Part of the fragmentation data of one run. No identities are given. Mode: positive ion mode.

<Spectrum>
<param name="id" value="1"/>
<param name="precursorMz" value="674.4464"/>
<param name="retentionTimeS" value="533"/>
<mz>87.049 89.065 117.095 133.089 166.094 175.137 177.116 389.248 447.292 477.309 505.334 535.342 563.370 615.084 641.440 670.451 670.960 671.464 671.965 672.417 672.744 674.445</mz>
<intensity>70 54 97 90 56 55 56 62 54 51 65 43 64 47 66 42 731 454 175 62 43 999</intensity>
</Spectrum>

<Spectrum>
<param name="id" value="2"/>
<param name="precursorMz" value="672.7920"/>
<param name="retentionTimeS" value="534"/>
<mz>117.095 133.090 157.125 175.136 177.115 233.178 389.253 447.298 505.335 563.378 593.387 614.746 615.084 621.422 651.420 669.099 669.445 669.771 669.951 670.108 670.459 670.959</mz>
<intensity>110 66 49 75 40 44 43 58 57 45 32 28 45 29 32 35 155 70 91 35 999 707</intensity>
</Spectrum>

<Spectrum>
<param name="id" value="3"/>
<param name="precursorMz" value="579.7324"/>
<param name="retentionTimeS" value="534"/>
<mz>115.080 117.095 133.091 175.137 233.178 313.203 331.214 371.244 389.257 396.244 421.241 447.297 448.298 454.282 454.793 479.290 505.334 512.334 563.378 564.380 576.703 577.375</mz>
<intensity>280 961 310 627 341 405 526 319 778 267 280 999 242 272 327 239 722 242 301 246 305 275</intensity>
</Spectrum>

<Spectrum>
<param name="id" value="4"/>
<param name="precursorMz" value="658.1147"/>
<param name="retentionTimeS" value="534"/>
<mz>87.048 89.064 99.084 115.079 117.095 133.090 157.124 175.136 177.116 233.178 333.190 377.214 389.252 405.244 447.296 477.300 505.330 563.377 623.403 654.759 655.096 655.429</mz>
<intensity>469 440 526 735 969 571 484 999 566 509 395 307 562 439 767 359 681 592 329 910 877 631</intensity>
</Spectrum>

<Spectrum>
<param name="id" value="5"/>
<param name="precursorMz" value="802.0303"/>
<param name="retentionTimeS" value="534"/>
<mz>103.042 115.078 117.094 147.068 157.107 157.126 175.138 186.129 233.179 313.201 389.253 419.227 447.293 535.309 563.380 621.414 651.391 679.453 709.433 767.476 800.529 802.030</mz>
<intensity>24 34 81 25 36 32 66 36 54 23 49 31 57 31 34 24 27 25 41 40 36 999</intensity>
</Spectrum>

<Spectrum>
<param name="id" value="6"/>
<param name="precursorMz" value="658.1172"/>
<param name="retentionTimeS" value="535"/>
<mz>87.049 89.065 115.079 117.095 133.090 144.081 157.126 175.136 177.114 233.180 313.201 389.251 447.291 505.336 521.327 549.356 563.378 621.417 654.762 655.094 655.390 655.423</mz>
<intensity>521 340 352 999 603 309 408 517 277 325 345 808 790 480 279 315 362 353 351 544 277 305</intensity>
</Spectrum>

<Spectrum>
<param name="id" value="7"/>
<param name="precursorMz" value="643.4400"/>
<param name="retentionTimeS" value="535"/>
<mz>99.085 115.079 117.096 133.090 157.126 175.137 177.116 233.178 319.172 377.215 389.253 433.270 447.289 449.278 477.305 505.335 563.376 621.424 640.081 640.416 640.757 641.429</mz>
<intensity>299 315 999 774 328 744 505 469 313 383 576 356 682 350 381 464 455 334 387 902 476 609</intensity>
</Spectrum>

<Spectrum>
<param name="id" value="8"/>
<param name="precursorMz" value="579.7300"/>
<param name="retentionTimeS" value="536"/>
<mz>87.049 89.062 115.078 117.094 157.122 175.135 305.159 331.214 363.201 389.250 429.285 445.277 447.295 505.334 537.327 541.346 563.377 576.037 576.369 576.705 577.044 577.369</mz>
<intensity>309 252 287 367 256 519 402 329 357 715 244 260 603 529 476 242 317 232 999 892 454 581</intensity>
</Spectrum>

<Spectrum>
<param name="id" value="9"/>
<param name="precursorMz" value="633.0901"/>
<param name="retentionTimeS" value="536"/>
<mz>89.064 99.084 117.094 133.090 157.126 175.137 177.117 233.179 331.209 389.218 389.249 407.192 447.295 505.336 563.374 621.418 629.735 630.081 630.417 630.751 631.086 631.419</mz>
<intensity>46 34 100 41 36 65 59 40 42 33 72 33 102 79 62 39 48 924 999 668 295 121</intensity>
</Spectrum>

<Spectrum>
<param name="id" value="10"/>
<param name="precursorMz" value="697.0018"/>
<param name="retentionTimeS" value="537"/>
<mz>99.085 115.080 117.095 157.108 157.126 175.137 186.128 233.178 291.218 313.202 331.214 371.243 389.254 390.259 447.295 505.337 506.338 563.378 621.421 674.444 679.464 693.454</mz>
<intensity>186 209 999 421 350 770 352 370 212 236 355 178 652 186 920 769 193 570 627 189 403 206</intensity>
</Spectrum>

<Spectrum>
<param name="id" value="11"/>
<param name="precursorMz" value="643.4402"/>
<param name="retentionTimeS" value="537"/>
<mz>89.064 99.084 115.080 117.096 133.090 157.128 175.137 177.116 233.176 313.202 331.213 371.242 389.253 433.275 447.296 495.278 505.335 563.379 611.369 621.421 640.417 640.748</mz>
<intensity>433 337 551 999 435 560 690 413 347 277 306 307 724 330 628 301 676 498 277 420 695 331</intensity>
</Spectrum>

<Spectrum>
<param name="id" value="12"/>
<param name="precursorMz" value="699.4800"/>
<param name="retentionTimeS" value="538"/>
<mz>99.085 115.079 117.095 157.107 157.125 175.136 186.127 233.179 313.200 331.211 371.244 389.253 390.257 447.294 448.297 505.335 506.341 563.379 564.381 621.420 679.458 699.479</mz>
<intensity>21 18 54 24 22 48 19 29 24 25 16 73 16 92 18 62 16 54 17 49 36 999</intensity>
</Spectrum>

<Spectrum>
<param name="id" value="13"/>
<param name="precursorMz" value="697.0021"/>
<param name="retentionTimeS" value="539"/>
<mz>99.084 115.081 117.095 157.111 157.124 175.136 186.128 233.178 313.201 331.216 371.244 389.254 447.295 505.336 563.381 564.380 621.419 679.462 693.455 693.791 694.123 694.458</mz>
<intensity>171 228 662 202 251 613 251 331 204 182 186 627 625 717 435 195 365 334 559 999 773 416</intensity>
</Spectrum>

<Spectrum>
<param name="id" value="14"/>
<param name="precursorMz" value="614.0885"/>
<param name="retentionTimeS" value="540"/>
<mz>87.050 89.063 115.078 117.095 133.090 157.126 175.135 177.116 233.178 331.212 349.185 389.250 447.290 465.269 505.336 563.380 581.356 610.736 611.072 611.393 611.892 612.395</mz>
<intensity>226 364 396 600 385 209 309 245 304 225 309 543 739 291 519 447 332 288 430 999 995 403</intensity>
</Spectrum>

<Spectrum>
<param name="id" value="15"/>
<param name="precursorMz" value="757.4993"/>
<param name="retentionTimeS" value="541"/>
<mz>87.048 99.085 115.080 117.095 157.108 157.127 175.136 186.127 215.152 233.179 313.202 371.243 389.219 389.253 438.292 447.292 505.334 563.375 621.388 679.455 737.483 757.503</mz>
<intensity>30 29 27 116 34 30 74 42 23 59 29 21 32 63 27 67 56 40 46 44 45 999</intensity>
</Spectrum>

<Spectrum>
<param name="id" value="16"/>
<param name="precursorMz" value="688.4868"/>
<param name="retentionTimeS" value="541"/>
<mz>87.049 89.064 99.084 115.079 117.095 133.089 157.127 175.137 177.115 233.178 305.160 313.203 389.252 447.294 505.333 521.336 563.378 621.415 667.423 679.466 685.212 685.461</mz>
<intensity>231 246 391 407 999 507 364 667 278 428 200 288 480 633 485 210 372 281 206 339 215 376</intensity>
</Spectrum>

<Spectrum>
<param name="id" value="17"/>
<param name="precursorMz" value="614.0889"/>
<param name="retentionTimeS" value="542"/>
<mz>89.064 117.095 133.090 175.137 177.116 233.176 313.200 331.207 349.188 371.241 389.251 447.290 465.271 505.331 523.311 563.374 581.352 610.736 611.066 611.392 611.892 612.397</mz>
<intensity>262 999 419 576 267 274 328 398 370 255 788 999 331 719 322 586 414 277 265 903 516 446</intensity>
</Spectrum>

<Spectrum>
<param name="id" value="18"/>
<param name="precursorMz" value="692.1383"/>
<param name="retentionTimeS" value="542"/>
<mz>87.048 99.084 115.079 117.095 133.090 157.125 175.136 177.114 233.178 313.200 389.253 447.293 505.332 563.378 581.350 621.423 634.092 634.427 688.449 688.782 689.113 689.444</mz>
<intensity>300 383 358 999 670 449 651 390 446 256 492 361 507 407 202 309 196 299 490 865 722 467</intensity>
</Spectrum>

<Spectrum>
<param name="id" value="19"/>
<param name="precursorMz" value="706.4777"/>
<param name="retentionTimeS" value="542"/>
<mz>89.063 99.085 115.079 117.095 133.089 157.127 175.136 177.116 233.179 389.255 447.292 505.333 563.377 648.772 649.108 649.433 670.457 702.785 703.122 703.455 703.795 706.469</mz>
<intensity>296 305 257 999 453 291 303 326 272 346 258 324 234 511 430 264 250 285 420 523 276 949</intensity>
</Spectrum>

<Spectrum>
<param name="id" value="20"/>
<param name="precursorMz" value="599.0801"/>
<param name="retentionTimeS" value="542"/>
<mz>87.048 99.085 115.080 117.095 133.090 175.137 177.115 313.202 331.206 363.199 367.226 389.254 421.240 425.262 447.292 448.299 505.336 537.319 563.379 595.365 596.056 596.392</mz>
<intensity>289 316 280 882 532 629 300 391 312 335 344 999 314 302 838 318 829 292 435 367 630 667</intensity>
</Spectrum>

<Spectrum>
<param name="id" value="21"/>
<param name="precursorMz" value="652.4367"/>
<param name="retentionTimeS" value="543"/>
<mz>87.048 99.083 115.080 117.094 133.090 157.127 175.136 177.115 313.201 389.250 407.194 447.291 505.337 621.414 630.082 630.410 630.749 648.951 649.425 649.757 650.091 650.421</mz>
<intensity>295 286 379 629 475 334 471 237 259 310 213 241 326 283 579 414 202 299 999 736 535 384</intensity>
</Spectrum>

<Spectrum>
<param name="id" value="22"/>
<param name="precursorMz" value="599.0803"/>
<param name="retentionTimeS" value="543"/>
<mz>89.064 99.083 115.078 117.095 133.091 175.136 177.117 186.127 305.159 313.197 331.210 363.201 371.243 389.253 447.295 454.280 505.335 537.328 563.376 595.367 596.057 596.372</mz>
<intensity>270 346 270 847 564 602 269 254 330 398 340 327 298 999 941 276 757 280 431 500 490 266</intensity>
</Spectrum>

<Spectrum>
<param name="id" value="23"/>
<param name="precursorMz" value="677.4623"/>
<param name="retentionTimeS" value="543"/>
<mz>87.049 89.065 99.084 115.079 117.096 133.089 144.081 157.127 175.135 177.117 233.180 389.254 391.233 447.295 593.383 619.420 619.755 639.389 667.420 674.107 674.444 674.776</mz>
<intensity>538 427 459 524 993 991 413 582 796 355 527 351 396 568 357 383 366 355 420 816 999 516</intensity>
</Spectrum>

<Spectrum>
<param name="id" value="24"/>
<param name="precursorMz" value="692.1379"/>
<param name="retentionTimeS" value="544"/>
<mz>87.048 89.065 99.085 115.080 117.095 133.089 144.081 157.126 175.137 177.117 233.178 389.253 447.297 505.338 563.372 621.419 634.422 679.460 688.447 688.786 689.116 689.453</mz>
<intensity>270 365 399 341 999 490 290 315 694 441 341 664 693 638 425 451 323 263 470 926 708 299</intensity>
</Spectrum>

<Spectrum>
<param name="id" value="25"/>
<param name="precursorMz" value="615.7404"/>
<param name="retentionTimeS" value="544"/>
<mz>99.084 115.079 117.094 133.091 175.135 233.180 313.201 331.210 349.184 371.240 380.252 389.252 407.228 418.254 447.294 476.803 505.330 506.340 523.311 563.369 581.352 615.741</mz>
<intensity>37 45 108 45 68 36 54 38 57 34 33 108 38 47 128 36 116 30 36 62 44 999</intensity>
</Spectrum>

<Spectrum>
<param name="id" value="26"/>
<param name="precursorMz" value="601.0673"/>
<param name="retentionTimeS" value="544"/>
<mz>87.048 115.080 117.095 133.090 157.126 175.137 233.177 305.158 313.200 331.212 371.243 389.252 421.242 447.294 479.280 505.336 512.331 537.330 563.376 595.367 598.898 601.067</mz>
<intensity>26 30 116 46 38 66 38 48 47 37 27 112 31 110 34 92 31 26 70 42 28 999</intensity>
</Spectrum>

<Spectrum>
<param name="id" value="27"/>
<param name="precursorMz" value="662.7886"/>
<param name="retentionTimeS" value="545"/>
<mz>87.049 89.064 99.084 115.080 117.094 133.090 157.128 175.137 177.117 233.175 447.292 505.332 521.330 535.347 593.390 621.421 659.435 659.701 659.768 659.954 660.101 660.447</mz>
<intensity>309 312 417 332 919 807 398 472 588 283 513 332 281 304 322 356 954 424 999 329 721 411</intensity>
</Spectrum>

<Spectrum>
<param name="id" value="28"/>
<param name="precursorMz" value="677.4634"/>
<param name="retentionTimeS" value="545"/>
<mz>87.049 89.065 99.084 115.080 117.096 133.090 144.082 157.126 166.093 175.137 177.117 233.177 313.201 389.252 447.295 505.337 563.378 621.417 665.441 674.108 674.442 674.776</mz>
<intensity>302 221 254 386 999 559 200 414 223 692 641 382 206 522 519 457 278 211 234 413 555 222</intensity>
</Spectrum>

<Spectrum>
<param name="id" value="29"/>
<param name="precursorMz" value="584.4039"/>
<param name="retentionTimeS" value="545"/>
<mz>117.095 133.090 157.110 175.137 233.181 313.200 331.212 371.243 374.227 377.214 389.253 390.254 435.260 447.293 491.317 493.304 505.336 563.375 564.382 581.721 582.369 582.872</mz>
<intensity>952 328 309 722 324 304 455 320 220 329 927 253 390 999 259 346 733 664 277 244 533 277</intensity>
</Spectrum>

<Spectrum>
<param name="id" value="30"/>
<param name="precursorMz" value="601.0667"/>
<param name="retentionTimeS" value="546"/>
<mz>89.062 99.084 115.079 117.095 133.089 157.106 175.136 233.178 313.202 331.215 363.200 389.255 390.258 447.294 448.296 454.289 505.335 512.332 537.326 563.377 595.368 601.067</mz>
<intensity>47 40 41 103 45 43 68 41 84 39 52 122 43 160 44 43 77 42 56 87 43 999</intensity>
</Spectrum>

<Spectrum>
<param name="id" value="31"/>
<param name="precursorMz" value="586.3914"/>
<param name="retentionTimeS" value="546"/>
<mz>115.080 117.096 157.106 157.125 233.178 313.202 319.177 331.211 389.252 429.285 432.272 433.284 435.260 447.295 490.315 493.301 505.339 551.345 563.378 584.378 584.628 586.391</mz>
<intensity>33 78 35 39 38 54 44 56 101 34 32 33 40 114 34 47 99 35 79 60 38 999</intensity>
</Spectrum>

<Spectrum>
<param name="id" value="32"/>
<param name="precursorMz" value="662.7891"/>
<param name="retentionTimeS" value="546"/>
<mz>87.048 89.064 99.083 115.080 117.095 133.090 157.126 175.137 177.116 233.177 389.252 433.277 447.291 491.316 505.333 563.377 621.417 659.437 659.702 659.766 660.104 660.433</mz>
<intensity>419 335 320 441 999 767 311 480 316 338 519 331 659 271 532 313 385 475 286 514 409 253</intensity>
</Spectrum>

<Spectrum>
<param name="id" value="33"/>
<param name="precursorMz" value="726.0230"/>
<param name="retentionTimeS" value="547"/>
<mz>99.085 115.080 117.095 157.108 157.126 175.137 186.129 233.180 331.211 389.254 447.295 448.299 505.337 506.339 563.377 621.421 679.464 722.476 722.807 723.141 723.477 723.809</mz>
<intensity>250 288 999 295 459 812 356 517 274 718 764 236 708 236 666 581 415 212 666 745 509 284</intensity>
</Spectrum>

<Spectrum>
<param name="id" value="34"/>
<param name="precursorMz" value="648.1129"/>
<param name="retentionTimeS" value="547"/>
<mz>87.049 89.064 103.043 115.081 117.095 133.091 157.124 175.138 233.177 389.255 419.266 435.260 439.279 447.294 505.335 563.373 621.416 637.412 644.754 645.093 645.428 645.766</mz>
<intensity>304 312 242 305 855 297 318 653 307 570 317 233 231 441 373 335 320 298 692 999 778 239</intensity>
</Spectrum>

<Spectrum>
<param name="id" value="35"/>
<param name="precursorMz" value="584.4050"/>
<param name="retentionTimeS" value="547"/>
<mz>117.096 133.091 151.089 175.136 233.177 319.178 331.212 389.257 447.295 448.298 461.796 493.301 505.335 506.340 519.334 551.341 563.384 564.379 581.051 581.382 582.372 582.867</mz>
<intensity>579 428 237 436 385 311 448 999 972 283 240 307 759 331 272 279 477 259 510 367 649 267</intensity>
</Spectrum>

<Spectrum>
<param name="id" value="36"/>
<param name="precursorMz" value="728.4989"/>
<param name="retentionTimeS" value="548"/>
<mz>87.048 99.084 117.095 157.107 157.126 175.138 186.127 215.147 233.179 313.201 331.212 371.241 389.253 447.295 448.295 505.337 506.339 563.378 621.417 622.419 679.460 728.499</mz>
<intensity>17 23 64 17 26 44 32 16 27 24 32 22 69 75 20 63 22 50 52 17 37 999</intensity>
</Spectrum>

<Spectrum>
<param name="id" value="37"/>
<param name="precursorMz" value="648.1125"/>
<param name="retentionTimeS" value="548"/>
<mz>87.049 89.064 115.079 117.095 133.090 157.126 175.136 177.118 233.177 313.200 331.211 389.250 447.291 477.302 491.321 505.334 563.377 567.333 621.418 644.760 645.090 645.419</mz>
<intensity>351 336 431 955 501 432 999 306 434 311 453 477 960 297 299 676 434 371 503 674 641 521</intensity>
</Spectrum>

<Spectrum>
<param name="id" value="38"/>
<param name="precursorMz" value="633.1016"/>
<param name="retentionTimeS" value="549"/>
<mz>87.048 89.064 99.086 117.095 133.090 144.080 157.126 175.137 177.116 233.177 389.251 391.231 447.296 477.307 505.331 563.372 621.412 623.396 630.080 630.415 630.747 631.078</mz>
<intensity>250 195 255 829 454 207 380 325 378 330 295 237 461 200 313 265 234 234 947 999 648 216</intensity>
</Spectrum>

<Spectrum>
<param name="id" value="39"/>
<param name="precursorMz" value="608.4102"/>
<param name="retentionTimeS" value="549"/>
<mz>87.049 103.044 117.095 157.107 157.126 175.136 313.203 331.214 389.252 391.198 447.294 448.300 449.238 468.286 505.337 563.378 565.322 586.385 605.400 605.738 606.066 606.396</mz>
<intensity>442 242 999 290 372 369 438 284 871 375 808 252 293 251 549 490 280 268 630 686 582 300</intensity>
</Spectrum>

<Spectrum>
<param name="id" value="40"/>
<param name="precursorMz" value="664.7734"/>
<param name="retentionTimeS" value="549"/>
<mz>99.083 117.095 133.089 157.124 175.136 233.179 313.201 331.211 375.218 389.253 404.242 433.270 437.240 447.294 491.299 495.275 505.338 549.349 553.321 563.377 621.419 664.772</mz>
<intensity>72 172 94 72 99 73 67 61 53 155 61 65 82 143 70 53 149 72 62 134 96 999</intensity>
</Spectrum>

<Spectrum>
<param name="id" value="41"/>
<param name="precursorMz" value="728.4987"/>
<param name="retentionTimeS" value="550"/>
<mz>99.085 115.079 117.095 133.089 157.107 157.124 175.137 186.128 233.176 313.202 331.211 389.252 390.257 447.296 448.298 505.335 506.340 563.379 621.419 622.421 679.458 728.499</mz>
<intensity>18 16 59 19 23 18 45 24 21 23 29 62 19 72 18 66 18 57 50 18 35 999</intensity>
</Spectrum>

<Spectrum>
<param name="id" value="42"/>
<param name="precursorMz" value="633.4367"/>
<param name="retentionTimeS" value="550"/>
<mz>87.049 99.085 115.079 117.096 133.090 157.127 175.136 233.178 331.210 389.251 432.276 447.291 449.271 505.336 563.371 581.353 593.383 621.417 630.077 630.416 630.751 631.908</mz>
<intensity>324 428 312 940 597 426 999 400 316 741 320 831 328 775 571 364 383 440 668 801 546 688</intensity>
</Spectrum>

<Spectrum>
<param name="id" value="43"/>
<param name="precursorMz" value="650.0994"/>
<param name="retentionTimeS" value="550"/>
<mz>99.085 115.079 117.094 133.090 175.137 233.177 313.202 331.213 371.242 389.251 393.213 447.294 469.292 498.308 505.336 556.352 563.375 567.336 621.421 625.378 648.441 650.099</mz>
<intensity>57 54 142 65 100 61 53 52 53 151 56 159 56 53 163 53 103 52 94 69 79 999</intensity>
</Spectrum>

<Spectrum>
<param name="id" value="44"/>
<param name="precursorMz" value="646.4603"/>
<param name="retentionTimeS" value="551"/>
<mz>99.085 115.079 117.095 133.090 157.126 175.136 177.117 233.178 313.199 331.211 389.253 447.293 505.336 563.380 567.339 620.412 621.418 625.381 643.411 644.084 644.420 644.756</mz>
<intensity>434 288 770 359 329 419 308 339 286 308 666 669 571 454 287 313 413 317 330 819 999 980</intensity>
</Spectrum>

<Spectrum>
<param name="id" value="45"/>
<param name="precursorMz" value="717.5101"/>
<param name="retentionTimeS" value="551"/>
<mz>87.048 99.084 115.080 117.095 133.090 157.126 175.136 233.178 313.201 331.210 389.252 447.294 505.336 506.338 563.376 621.417 679.463 693.451 698.462 713.808 714.137 714.463</mz>
<intensity>210 324 407 999 290 391 873 481 264 216 490 677 500 223 420 378 323 215 199 894 729 318</intensity>
</Spectrum>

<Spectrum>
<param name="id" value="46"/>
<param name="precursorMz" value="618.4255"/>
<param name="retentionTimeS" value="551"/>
<mz>87.048 89.065 99.085 115.079 117.095 133.090 157.126 175.136 233.179 371.242 375.241 389.252 405.246 419.263 447.291 477.302 505.338 563.380 607.406 615.408 615.741 616.076</mz>
<intensity>301 477 388 271 868 448 373 736 448 275 323 535 325 322 963 260 680 443 256 999 786 639</intensity>
</Spectrum>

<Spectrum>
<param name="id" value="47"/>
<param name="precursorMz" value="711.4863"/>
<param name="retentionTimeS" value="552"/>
<mz>87.049 89.064 99.084 115.080 117.095 133.090 157.126 175.137 177.116 233.179 405.250 447.289 593.387 623.397 653.433 653.777 697.434 707.795 708.130 708.464 708.796 709.466</mz>
<intensity>238 267 306 284 728 411 353 657 326 268 184 191 188 203 184 211 184 506 867 999 430 259</intensity>
</Spectrum>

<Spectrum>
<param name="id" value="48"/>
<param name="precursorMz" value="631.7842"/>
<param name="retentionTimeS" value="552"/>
<mz>99.085 117.094 133.090 157.126 175.136 233.177 313.200 331.211 349.188 389.251 407.228 418.257 447.290 448.298 465.267 505.333 563.375 581.352 621.414 629.411 629.747 630.077</mz>
<intensity>291 868 450 337 607 313 377 400 411 867 286 427 999 285 265 886 646 333 493 630 941 920</intensity>
</Spectrum>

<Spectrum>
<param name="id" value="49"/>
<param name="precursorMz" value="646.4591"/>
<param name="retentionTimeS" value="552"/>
<mz>117.095 133.090 157.127 175.137 177.116 186.127 233.178 313.200 331.211 389.252 393.213 447.296 448.298 469.291 505.334 563.374 620.415 621.418 625.378 644.084 644.420 644.755</mz>
<intensity>247 145 121 208 85 87 103 111 106 243 146 265 86 114 257 179 124 181 123 862 999 511</intensity>
</Spectrum>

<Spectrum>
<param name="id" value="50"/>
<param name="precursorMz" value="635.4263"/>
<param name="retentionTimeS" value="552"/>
<mz>87.048 117.095 133.091 157.126 175.136 313.201 331.205 349.186 371.242 389.249 407.226 418.256 447.290 448.300 505.334 534.342 563.374 564.377 581.351 621.418 632.408 635.423</mz>
<intensity>73 147 56 67 99 66 68 51 80 174 56 68 223 50 180 67 152 48 65 107 83 999</intensity>
</Spectrum>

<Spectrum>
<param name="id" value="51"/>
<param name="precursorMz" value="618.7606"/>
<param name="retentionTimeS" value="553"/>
<mz>89.064 115.080 117.095 133.090 175.137 233.179 305.157 313.200 331.212 363.202 371.245 389.251 425.263 447.296 448.298 479.285 505.338 563.373 595.365 615.406 615.739 616.073</mz>
<intensity>338 316 999 587 591 292 290 351 339 349 284 788 345 957 289 361 714 703 422 404 525 275</intensity>
</Spectrum>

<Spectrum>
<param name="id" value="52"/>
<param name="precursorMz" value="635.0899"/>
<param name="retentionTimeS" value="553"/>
<mz>117.095 133.091 144.081 175.137 177.116 313.202 331.209 349.186 371.240 389.250 407.227 418.254 429.286 447.289 448.296 505.333 563.374 581.352 621.415 622.419 632.420 635.088</mz>
<intensity>97 42 30 82 33 36 55 52 32 100 40 34 32 96 36 111 68 48 64 28 41 999</intensity>
</Spectrum>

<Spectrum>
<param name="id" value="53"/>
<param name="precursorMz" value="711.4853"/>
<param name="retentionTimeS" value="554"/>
<mz>89.062 99.085 115.081 117.095 133.089 144.081 157.127 166.093 175.136 177.117 233.179 433.280 447.286 505.330 563.382 667.425 707.796 708.130 708.464 708.797 709.122 709.468</mz>
<intensity>391 556 223 739 554 198 307 200 531 408 383 216 268 232 220 215 672 999 884 384 237 254</intensity>
</Spectrum>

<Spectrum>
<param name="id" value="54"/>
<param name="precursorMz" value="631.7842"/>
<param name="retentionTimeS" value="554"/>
<mz>99.086 115.080 117.095 133.090 157.127 175.137 233.177 331.210 349.185 371.241 389.250 407.228 447.291 505.333 534.343 563.375 581.351 605.738 621.418 629.411 629.745 630.079</mz>
<intensity>115 118 288 180 103 227 122 124 138 126 315 159 327 295 104 306 140 119 193 838 999 643</intensity>
</Spectrum>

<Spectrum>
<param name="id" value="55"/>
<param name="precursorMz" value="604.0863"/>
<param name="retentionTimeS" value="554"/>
<mz>89.064 115.080 117.095 133.089 157.109 157.126 175.137 233.178 313.203 331.211 371.240 389.253 403.246 435.259 447.295 493.305 505.333 551.347 563.376 600.729 601.068 601.399</mz>
<intensity>327 318 999 580 270 291 750 284 357 336 302 959 258 328 978 397 716 413 598 618 657 587</intensity>
</Spectrum>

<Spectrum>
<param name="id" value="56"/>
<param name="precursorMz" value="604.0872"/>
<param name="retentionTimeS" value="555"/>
<mz>87.049 99.084 115.079 117.095 133.091 157.125 175.138 233.178 313.201 331.213 377.219 389.253 403.254 432.271 435.258 447.295 448.300 461.294 505.338 563.379 600.729 601.068</mz>
<intensity>450 352 366 976 392 334 527 455 462 427 340 967 379 361 392 986 348 401 999 606 478 441</intensity>
</Spectrum>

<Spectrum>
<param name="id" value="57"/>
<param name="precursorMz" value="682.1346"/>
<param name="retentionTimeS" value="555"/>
<mz>87.049 89.065 99.085 115.079 117.095 133.090 157.126 175.137 177.116 233.179 419.265 447.286 463.294 507.318 623.405 637.413 667.422 678.784 679.117 679.450 679.693 679.786</mz>
<intensity>229 240 308 263 503 472 296 458 331 216 262 266 198 196 245 221 202 599 999 659 237 304</intensity>
</Spectrum>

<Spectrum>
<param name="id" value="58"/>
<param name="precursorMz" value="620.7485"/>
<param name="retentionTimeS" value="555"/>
<mz>117.095 133.089 157.109 175.137 233.178 305.161 313.201 331.213 363.202 371.241 380.251 389.253 421.242 425.268 447.296 448.302 483.306 505.337 506.337 563.379 595.371 620.748</mz>
<intensity>193 57 65 113 85 58 70 98 69 59 60 246 60 59 231 71 75 189 62 131 70 999</intensity>
</Spectrum>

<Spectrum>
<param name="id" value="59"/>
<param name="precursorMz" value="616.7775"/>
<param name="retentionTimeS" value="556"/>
<mz>87.049 99.085 115.080 117.096 157.126 175.137 177.116 233.177 305.162 313.201 331.210 363.201 371.241 389.255 447.295 505.339 506.341 537.332 563.378 595.366 614.735 615.070</mz>
<intensity>123 149 132 364 120 231 129 137 123 215 189 135 114 337 418 376 115 142 268 229 952 999</intensity>
</Spectrum>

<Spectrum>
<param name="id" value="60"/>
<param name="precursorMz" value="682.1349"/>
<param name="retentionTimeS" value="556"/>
<mz>87.048 89.064 99.085 115.080 117.095 133.090 157.127 175.136 233.177 389.253 405.250 433.278 447.292 491.317 505.331 535.348 579.373 621.418 667.429 678.782 679.116 679.450</mz>
<intensity>296 353 452 514 919 734 402 847 408 440 370 323 471 311 560 368 290 460 341 559 765 999</intensity>
</Spectrum>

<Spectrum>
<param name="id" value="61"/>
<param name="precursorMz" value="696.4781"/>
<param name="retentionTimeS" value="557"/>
<mz>89.065 99.085 115.079 117.095 133.090 144.081 157.127 175.137 177.117 233.178 371.241 389.253 447.296 505.337 563.374 621.422 679.463 692.782 693.119 693.455 693.795 694.125</mz>
<intensity>202 283 334 817 511 209 292 576 269 394 210 414 392 370 393 213 306 509 788 999 478 243</intensity>
</Spectrum>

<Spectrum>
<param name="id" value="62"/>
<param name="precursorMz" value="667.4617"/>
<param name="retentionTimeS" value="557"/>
<mz>87.048 89.065 99.085 115.080 117.095 133.090 157.126 175.137 177.118 233.179 389.250 405.249 419.261 447.294 477.303 593.393 637.413 664.103 664.443 664.776 665.109 665.441</mz>
<intensity>259 312 247 248 707 428 354 340 332 304 273 200 223 252 217 190 223 708 999 480 296 246</intensity>
</Spectrum>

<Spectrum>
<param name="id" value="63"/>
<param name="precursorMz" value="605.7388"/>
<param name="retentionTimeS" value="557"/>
<mz>115.079 117.096 133.090 175.136 186.127 313.203 319.177 331.213 377.215 389.254 403.253 432.272 435.257 447.296 461.297 491.322 493.299 505.336 551.341 563.381 603.409 605.738</mz>
<intensity>28 95 47 61 30 37 33 42 31 88 34 42 42 86 31 27 27 76 28 51 62 999</intensity>
</Spectrum>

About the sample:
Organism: Mus musculus
MS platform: impact
Preparation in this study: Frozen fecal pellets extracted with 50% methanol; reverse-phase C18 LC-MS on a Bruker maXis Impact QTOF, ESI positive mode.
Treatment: Trypanosoma cruzi infection (CL+Luc)
Infection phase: post
Material: feces
Health: Chagas disease (infected)
Latitude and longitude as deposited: 32.84 N, 117.26 W
Method: LC-MS C18 positive ESI, maXis Impact
Time: day 10 post-infection
Extract: 50% methanol
Accession: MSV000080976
